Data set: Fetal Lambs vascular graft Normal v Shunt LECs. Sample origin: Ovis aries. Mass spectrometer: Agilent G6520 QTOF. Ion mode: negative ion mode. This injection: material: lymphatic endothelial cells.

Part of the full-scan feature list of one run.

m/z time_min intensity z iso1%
323.012 0.14 1.3e3 - -
247.055 0.15 1.0e3 - -
253.029 0.15 8.4e2 - -
254.899 0.18 1.7e3 - -
486.942 0.20 8.3e2 - -
293.186 0.22 1.0e3 - -
207.140 0.22 9.8e2 - -
544.959 0.22 8.6e2 - -
484.942 0.23 1.1e3 - -
414.818 0.23 9.6e2 - -
174.954 0.23 8.7e2 - -
412.838 0.25 1.3e3 - -
365.016 0.25 8.8e2 - -
171.102 0.27 1.1e3 - -
181.006 0.27 1.0e3 - -
496.889 0.30 8.4e2 - -
396.843 0.32 9.8e2 - -
188.939 0.32 8.8e2 - -
420.876 0.37 8.9e2 - -
968.996 0.38 1.0e3 - -
249.974 0.38 9.0e2 - -
233.044 0.40 1.5e3 - -
222.024 0.40 8.8e2 - -
185.150 0.43 9.3e2 - -
174.956 0.45 9.3e2 - -
484.940 0.45 9.1e2 - -
247.056 0.47 1.2e3 - -
249.151 0.47 8.9e2 - -
280.986 0.48 9.9e2 - -
235.181 0.48 8.5e2 - -
293.186 0.50 1.3e3 - -
249.975 0.50 9.0e2 - -
424.839 0.53 9.9e2 - -
230.984 0.53 8.9e2 - -
253.025 0.53 8.1e2 - -
365.013 0.55 9.3e2 - -
227.950 0.55 9.1e2 - -
241.216 0.57 1.3e3 - -
361.009 0.57 1.1e3 - -
498.878 0.57 9.6e2 - -
